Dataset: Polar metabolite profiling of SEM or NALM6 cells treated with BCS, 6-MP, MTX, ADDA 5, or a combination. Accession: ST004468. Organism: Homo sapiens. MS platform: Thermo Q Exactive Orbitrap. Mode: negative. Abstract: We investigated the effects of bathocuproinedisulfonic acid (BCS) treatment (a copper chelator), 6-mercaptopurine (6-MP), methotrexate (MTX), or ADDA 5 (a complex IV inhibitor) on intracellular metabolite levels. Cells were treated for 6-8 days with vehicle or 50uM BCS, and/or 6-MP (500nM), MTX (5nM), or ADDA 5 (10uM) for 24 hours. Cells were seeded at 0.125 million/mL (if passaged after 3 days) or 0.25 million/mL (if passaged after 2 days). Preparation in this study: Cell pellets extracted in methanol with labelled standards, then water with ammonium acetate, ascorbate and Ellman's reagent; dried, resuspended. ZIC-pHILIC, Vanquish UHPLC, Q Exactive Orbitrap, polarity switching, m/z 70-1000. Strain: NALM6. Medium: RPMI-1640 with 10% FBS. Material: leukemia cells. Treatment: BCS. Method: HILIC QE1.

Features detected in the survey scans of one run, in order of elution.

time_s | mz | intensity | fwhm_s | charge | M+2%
365 | 304.068 | 3.4e6 | 5 | 1 | -
365 | 123.999 | 3.2e6 | 18 | - | -
365 | 275.022 | 3.1e6 | 5 | 1 | -
365 | 175.025 | 3.0e6 | 19 | - | -
365 | 382.966 | 2.9e6 | 8 | - | -
365 | 127.004 | 2.8e6 | 6 | - | -
365 | 165.067 | 2.6e6 | 10 | - | -
365 | 452.042 | 2.5e6 | 6 | 1 | -
365 | 120.999 | 2.4e6 | 6 | - | -
365 | 255.063 | 2.3e6 | 5 | - | -
365 | 289.029 | 2.2e6 | 5 | 1 | -
365 | 153.067 | 1.9e6 | 6 | - | -
365 | 247.046 | 1.7e6 | 6 | 1 | -
365 | 431.095 | 1.7e6 | 5 | 1 | -
365 | 505.003 | 1.7e6 | 6 | 1 | 10
365 | 201.041 | 1.7e6 | 19 | - | -
365 | 291.009 | 1.7e6 | 6 | 1 | -
365 | 151.051 | 1.6e6 | 8 | - | -
365 | 139.999 | 1.5e6 | 13 | - | -
365 | 142.015 | 1.4e6 | 14 | - | -
365 | 155.993 | 1.4e6 | 16 | - | -
365 | 397.965 | 1.3e6 | 7 | 1 | -
365 | 378.988 | 1.3e6 | 6 | 1 | -
365 | 361.023 | 1.3e6 | 6 | 1 | 16
365 | 350.994 | 1.3e6 | 6 | 1 | -
365 | 432.061 | 1.2e6 | 6 | 1 | -
365 | 277.057 | 1.2e6 | 6 | - | -
365 | 276.988 | 1.2e6 | 6 | - | -
365 | 135.057 | 1.1e6 | 6 | - | -
365 | 165.997 | 1.1e6 | 6 | - | -
365 | 413.067 | 1.1e6 | 6 | 1 | -
365 | 125.025 | 1.1e6 | 6 | - | -
365 | 342.095 | 1.0e6 | 6 | 1 | -
365 | 217.036 | 1.0e6 | 8 | - | -
365 | 172.992 | 1.0e6 | 6 | - | -
365 | 149.036 | 9.5e5 | 6 | - | -
365 | 183.078 | 9.0e5 | 8 | - | -
365 | 159.030 | 8.9e5 | 18 | - | -
365 | 201.982 | 8.6e5 | 8 | - | -
365 | 492.069 | 8.3e5 | 5 | - | -
365 | 273.062 | 8.3e5 | 5 | - | -
365 | 121.041 | 8.3e5 | 6 | - | -
365 | 436.046 | 8.0e5 | 5 | 1 | -
365 | 123.057 | 7.9e5 | 8 | - | -
365 | 348.030 | 7.9e5 | 6 | - | -
365 | 353.009 | 7.3e5 | 6 | - | -
365 | 274.025 | 7.3e5 | 5 | 1 | 38
365 | 180.013 | 7.1e5 | 6 | - | -
365 | 380.057 | 6.8e5 | 5 | - | -
365 | 385.090 | 6.8e5 | 6 | 1 | -
365 | 203.020 | 6.7e5 | 8 | - | -
365 | 351.012 | 6.6e5 | 6 | - | -
365 | 187.098 | 6.5e5 | 6 | - | -
365 | 169.014 | 6.5e5 | 18 | - | -
365 | 212.057 | 6.4e5 | 26 | - | -
365 | 199.025 | 6.3e5 | 6 | - | -
365 | 187.025 | 6.3e5 | 8 | - | -
365 | 381.971 | 6.3e5 | 5 | - | -
365 | 171.041 | 6.1e5 | 14 | - | -
365 | 316.040 | 6.0e5 | 6 | - | -
365 | 229.959 | 5.9e5 | 7 | - | -
365 | 140.035 | 5.8e5 | 29 | - | -
365 | 373.023 | 5.8e5 | 6 | - | -
365 | 595.097 | 5.6e5 | 5 | - | -
365 | 201.088 | 5.6e5 | 6 | - | -
365 | 213.041 | 5.5e5 | 18 | - | -
365 | 280.069 | 5.4e5 | 8 | - | -
365 | 263.041 | 5.3e5 | 6 | - | -
365 | 189.041 | 5.1e5 | 19 | - | -
365 | 139.051 | 4.7e5 | 22 | - | -
365 | 133.041 | 4.5e5 | 6 | - | -
365 | 215.068 | 4.4e5 | 6 | - | -
365 | 571.016 | 4.4e5 | 5 | - | -
365 | 289.057 | 4.3e5 | 6 | - | -
365 | 463.055 | 4.2e5 | 4 | - | -
365 | 313.105 | 4.2e5 | 7 | - | -
365 | 286.057 | 4.2e5 | 4 | - | -
365 | 157.014 | 4.2e5 | 8 | - | -
365 | 285.034 | 4.0e5 | 6 | - | -
365 | 394.987 | 4.0e5 | 3 | - | -
365 | 557.019 | 3.9e5 | 6 | - | -
365 | 123.015 | 3.9e5 | 5 | - | -
365 | 329.100 | 3.7e5 | 6 | - | -
365 | 386.974 | 3.7e5 | 6 | - | -
365 | 242.068 | 3.6e5 | 5 | - | -
365 | 472.050 | 3.6e5 | 5 | - | -
365 | 550.937 | 3.6e5 | 5 | - | -
365 | 216.052 | 3.5e5 | 19 | - | -
365 | 150.067 | 3.5e5 | 16 | - | -
365 | 200.057 | 3.4e5 | 11 | - | -
367 | 99.009 | 5.1e6 | 5 | - | -
367 | 119.035 | 3.8e6 | 13 | - | -
367 | 85.030 | 3.4e6 | 10 | - | -
367 | 333.019 | 3.2e6 | 4 | 1 | -
367 | 293.052 | 2.8e6 | 6 | - | -
367 | 161.009 | 2.8e6 | 11 | - | -
367 | 146.046 | 2.6e6 | 14 | - | -
367 | 207.051 | 2.2e6 | 50 | - | -
367 | 106.041 | 1.7e6 | 8 | - | -
367 | 109.041 | 1.5e6 | 22 | - | -
